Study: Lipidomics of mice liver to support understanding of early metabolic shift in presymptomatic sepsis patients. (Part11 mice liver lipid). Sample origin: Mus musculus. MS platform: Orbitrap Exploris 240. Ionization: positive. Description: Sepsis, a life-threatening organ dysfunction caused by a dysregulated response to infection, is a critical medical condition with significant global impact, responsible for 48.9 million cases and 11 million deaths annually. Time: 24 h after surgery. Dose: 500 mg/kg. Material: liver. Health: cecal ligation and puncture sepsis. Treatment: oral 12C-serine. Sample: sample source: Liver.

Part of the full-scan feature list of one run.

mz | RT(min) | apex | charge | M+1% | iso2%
782.573 | 13.77 | 2.0e5 | - | - | -
1306.976 | 13.77 | 1.8e5 | - | - | -
611.185 | 13.77 | 1.5e5 | - | - | -
701.527 | 13.77 | 1.5e5 | - | - | -
691.509 | 13.78 | 1.8e5 | - | - | -
1263.111 | 13.79 | 8.2e5 | - | - | -
796.581 | 13.79 | 2.0e5 | - | - | -
658.554 | 13.80 | 1.6e6 | 1 | 48 | 14
774.601 | 13.80 | 7.6e5 | 1 | 43 | -
739.552 | 13.80 | 3.4e5 | - | - | -
665.656 | 13.80 | 3.2e5 | 1 | 38 | -
1238.102 | 13.80 | 3.2e5 | - | - | -
1060.255 | 13.80 | 2.4e5 | 1 | 59 | -
1058.256 | 13.80 | 2.2e5 | 1 | 88 | -
934.806 | 13.80 | 1.8e5 | - | - | -
679.672 | 13.82 | 1.1e6 | 1 | 47 | -
632.537 | 13.82 | 6.6e5 | 1 | 46 | -
1264.130 | 13.82 | 5.8e5 | - | - | -
868.681 | 13.82 | 4.1e5 | 1 | 70 | -
1262.172 | 13.82 | 3.7e5 | - | - | -
939.763 | 13.82 | 3.7e5 | 1 | 91 | -
639.637 | 13.82 | 3.5e5 | 1 | 56 | -
653.657 | 13.82 | 3.1e5 | 1 | 61 | -
566.550 | 13.82 | 2.7e5 | - | - | -
678.650 | 13.82 | 2.7e5 | - | - | -
704.550 | 13.82 | 1.8e5 | - | - | -
695.017 | 13.82 | 1.4e5 | - | - | -
1237.178 | 13.83 | 1.4e6 | 1 | 106 | 71
728.582 | 13.83 | 6.3e5 | 1 | 47 | -
733.538 | 13.83 | 3.7e5 | - | - | -
905.668 | 13.83 | 2.4e5 | 1 | 70 | -
1204.238 | 13.83 | 1.6e5 | - | - | -
770.630 | 13.83 | 1.6e5 | - | - | -
1176.210 | 13.84 | 1.3e6 | 1 | 108 | -
1293.240 | 13.84 | 1.1e6 | 1 | 103 | 78
837.682 | 13.84 | 1.1e6 | 1 | 61 | 19
1292.239 | 13.84 | 8.5e5 | - | - | -
1232.272 | 13.84 | 7.9e5 | 1 | 116 | -
1076.287 | 13.84 | 7.5e5 | 1 | 61 | -
1074.287 | 13.84 | 6.6e5 | 1 | 91 | -
842.664 | 13.84 | 5.5e5 | - | - | -
1237.100 | 13.84 | 4.0e5 | - | - | -
848.638 | 13.84 | 3.6e5 | - | - | -
1086.161 | 13.84 | 3.4e5 | 1 | 88 | -
1265.205 | 13.84 | 3.2e5 | 1 | 98 | 75
341.305 | 13.84 | 2.6e5 | - | - | -
792.671 | 13.84 | 2.4e5 | - | - | -
1278.220 | 13.84 | 2.3e5 | 1 | 108 | 105
978.835 | 13.84 | 2.2e5 | 1 | 71 | -
749.512 | 13.84 | 2.1e5 | 1 | 56 | -
1205.241 | 13.84 | 2.0e5 | 1 | 99 | 64
1219.253 | 13.84 | 1.8e5 | 1 | 67 | -
790.586 | 13.84 | 1.7e5 | - | - | -
656.583 | 13.84 | 1.5e5 | - | - | -
1291.079 | 13.85 | 3.9e5 | - | - | -
766.655 | 13.85 | 3.3e5 | 1 | 54 | -
724.534 | 13.85 | 3.0e5 | - | - | -
337.274 | 13.85 | 2.9e5 | - | - | -
628.553 | 13.85 | 2.4e5 | - | - | -
1264.205 | 13.85 | 2.3e5 | - | - | -
969.737 | 13.85 | 2.1e5 | 1 | 66 | 52
565.354 | 13.85 | 1.5e5 | - | - | -
756.635 | 13.85 | 1.5e5 | - | - | -
759.899 | 13.85 | 1.4e5 | - | - | -
644.497 | 13.85 | 1.4e5 | - | - | -
811.101 | 13.85 | 1.4e5 | - | - | -
692.619 | 13.86 | 1.1e6 | 1 | 45 | -
706.635 | 13.86 | 1.0e6 | 1 | 45 | -
822.622 | 13.86 | 3.8e5 | - | - | -
950.802 | 13.86 | 3.3e5 | 1 | 77 | -
955.757 | 13.86 | 3.1e5 | 1 | 77 | -
629.554 | 13.86 | 3.1e5 | - | - | -
922.770 | 13.86 | 2.6e5 | 1 | 51 | -
720.650 | 13.86 | 2.3e5 | 1 | 54 | -
647.562 | 13.86 | 1.6e5 | - | - | -
662.833 | 13.86 | 1.4e5 | - | - | -
214.089 | 13.86 | 1.4e5 | - | - | -
1289.134 | 13.87 | 2.8e5 | - | - | -
927.728 | 13.87 | 1.9e5 | - | - | -
1082.254 | 13.88 | 3.3e5 | 1 | 88 | 85
691.672 | 13.88 | 2.3e5 | - | - | -
943.700 | 13.88 | 1.6e5 | - | - | -
704.666 | 13.88 | 1.6e5 | - | - | -
684.570 | 13.89 | 1.2e6 | 1 | 52 | 16
698.255 | 13.89 | 8.2e5 | 1 | 67 | 53
705.688 | 13.89 | 6.6e5 | 1 | 52 | -
666.567 | 13.90 | 9.8e5 | 1 | 41 | -
658.553 | 13.90 | 4.4e5 | - | - | -
722.629 | 13.90 | 3.6e5 | - | - | -
708.613 | 13.90 | 2.9e5 | - | - | -
694.597 | 13.90 | 1.7e5 | - | - | -
671.521 | 13.91 | 5.0e5 | 1 | 48 | -
827.700 | 13.91 | 4.5e5 | 1 | 49 | -
687.496 | 13.91 | 2.9e5 | - | - | -
740.221 | 13.91 | 2.1e5 | 3 | 114 | -
521.328 | 13.91 | 1.7e5 | - | - | -
690.500 | 13.91 | 1.6e5 | - | - | -
1262.378 | 13.92 | 1.6e6 | 1 | 102 | 110
1074.287 | 13.92 | 8.9e5 | 1 | 102 | 80
1261.372 | 13.92 | 8.2e5 | - | - | -
1241.274 | 13.92 | 5.8e5 | 1 | 94 | -
1131.350 | 13.92 | 4.5e5 | 1 | 91 | -
1221.163 | 13.92 | 3.7e5 | 1 | 92 | -
203.081 | 13.92 | 3.2e5 | - | - | -
781.581 | 13.92 | 2.3e5 | - | - | -
359.029 | 13.92 | 1.8e5 | - | - | -
604.456 | 13.92 | 1.8e5 | - | - | -
418.880 | 13.92 | 1.6e5 | - | - | -
798.262 | 13.92 | 1.5e5 | - | - | -
1103.319 | 13.92 | 1.5e5 | - | - | -
571.461 | 13.92 | 1.5e5 | - | - | -
823.666 | 13.94 | 1.5e6 | 1 | 57 | 16
1243.274 | 13.94 | 7.1e5 | 1 | 80 | 44
1190.313 | 13.94 | 6.5e5 | 1 | 75 | 66
1247.356 | 13.94 | 4.0e5 | - | - | -
1117.243 | 13.94 | 3.4e5 | 1 | 97 | -
1116.242 | 13.94 | 2.7e5 | - | - | -
760.463 | 13.94 | 2.4e5 | - | - | -
299.062 | 13.94 | 2.0e5 | - | - | -
833.710 | 13.94 | 1.9e5 | - | - | -
839.625 | 13.94 | 1.7e5 | - | - | -
424.897 | 13.94 | 1.7e5 | - | - | -
892.542 | 13.94 | 1.4e5 | - | - | -
715.675 | 13.95 | 5.9e5 | 1 | 53 | -
1134.253 | 13.95 | 4.3e5 | 1 | 98 | 108
891.654 | 13.95 | 2.9e5 | 1 | 62 | -
695.559 | 13.95 | 2.6e5 | - | - | -
1385.289 | 13.95 | 2.2e5 | - | - | -
1163.285 | 13.95 | 2.1e5 | 1 | 99 | -
885.636 | 13.95 | 1.9e5 | - | - | -
692.581 | 13.95 | 1.8e5 | - | - | -
694.522 | 13.95 | 1.5e5 | - | - | -
522.443 | 13.96 | 4.8e5 | 1 | 39 | -
690.603 | 13.96 | 2.4e5 | 1 | 68 | -
350.893 | 13.96 | 2.0e5 | - | - | -
834.608 | 13.96 | 2.0e5 | - | - | -
564.644 | 13.97 | 1.0e6 | 1 | 39 | -
685.436 | 13.97 | 1.0e6 | 1 | 52 | 21
1096.398 | 13.97 | 7.1e5 | 1 | 105 | 106
1237.178 | 13.97 | 5.3e5 | 1 | 105 | -
701.409 | 13.97 | 5.3e5 | - | - | -
1328.226 | 13.97 | 5.1e5 | 1 | 92 | 69
1070.367 | 13.97 | 3.7e5 | 1 | 43 | -
818.226 | 13.97 | 3.1e5 | 1 | 62 | 62
1068.364 | 13.97 | 2.9e5 | - | - | -
1240.175 | 13.97 | 2.9e5 | 1 | 48 | -
1082.366 | 13.97 | 2.8e5 | 1 | 105 | 84
828.650 | 13.97 | 1.8e5 | - | - | -
1057.277 | 13.98 | 7.4e5 | 1 | 92 | 61
1081.361 | 13.98 | 2.5e5 | - | - | -
1114.341 | 13.98 | 2.2e5 | 1 | 73 | 60
1113.339 | 13.98 | 1.6e5 | - | - | -
669.543 | 13.99 | 1.2e6 | 1 | 43 | 10
664.588 | 13.99 | 1.0e6 | 1 | 50 | 12
1056.277 | 13.99 | 6.7e5 | - | - | -
685.517 | 13.99 | 6.3e5 | 1 | 47 | -
1388.192 | 13.99 | 2.5e5 | - | - | -
692.618 | 13.99 | 2.0e5 | - | - | -
1443.257 | 13.99 | 1.6e5 | 1 | 104 | 72
706.634 | 13.99 | 1.5e5 | - | - | -
860.326 | 14.00 | 4.0e5 | - | - | -
861.328 | 14.00 | 3.6e5 | 1 | 82 | 40
1140.734 | 14.01 | 3.6e5 | 1 | 79 | -
704.582 | 14.01 | 3.4e5 | 1 | 38 | -
631.527 | 14.01 | 2.9e5 | - | - | -
626.572 | 14.01 | 1.7e5 | - | - | -
1232.272 | 14.02 | 1.2e6 | 1 | 113 | -
596.598 | 14.02 | 1.0e6 | 1 | 40 | -
695.702 | 14.02 | 6.2e5 | 1 | 57 | -
1204.239 | 14.02 | 3.7e5 | 1 | 114 | 101
660.570 | 14.02 | 3.3e5 | 1 | 43 | -
1219.253 | 14.02 | 3.2e5 | 1 | 79 | 57
1218.251 | 14.02 | 2.4e5 | - | - | -
681.687 | 14.02 | 2.3e5 | - | - | -
1102.317 | 14.02 | 1.7e5 | 1 | 104 | 86
1067.642 | 14.02 | 1.6e5 | 1 | 85 | -
618.580 | 14.04 | 6.9e5 | 1 | 41 | -
1074.287 | 14.04 | 6.3e5 | 1 | 100 | 101
593.598 | 14.04 | 5.8e5 | 1 | 42 | -
666.687 | 14.04 | 5.5e5 | 1 | 47 | -
1130.349 | 14.04 | 4.8e5 | 1 | 107 | 102
669.687 | 14.04 | 2.2e5 | 1 | 48 | -
615.580 | 14.05 | 1.9e5 | - | - | -
657.544 | 14.06 | 2.6e5 | 1 | 43 | -
786.683 | 14.06 | 2.1e5 | - | - | -
808.664 | 14.06 | 1.9e5 | 1 | 55 | -
652.588 | 14.07 | 2.5e5 | 1 | 47 | -
269.226 | 14.08 | 1.5e6 | 1 | 23 | -
548.460 | 14.08 | 4.4e5 | 1 | 48 | -
587.423 | 14.08 | 2.2e5 | - | - | -
721.573 | 14.08 | 2.0e5 | 1 | 45 | -
654.567 | 14.09 | 8.4e5 | 1 | 41 | -
659.523 | 14.09 | 4.3e5 | 1 | 43 | -
675.496 | 14.09 | 2.9e5 | 1 | 39 | -
710.629 | 14.09 | 2.5e5 | 1 | 50 | -
666.641 | 14.09 | 1.9e5 | - | - | -
696.614 | 14.09 | 1.9e5 | 1 | 62 | -
716.619 | 14.09 | 1.7e5 | 1 | 43 | -
648.629 | 14.10 | 1.3e6 | 1 | 43 | 12
707.703 | 14.10 | 8.4e5 | 1 | 58 | 13
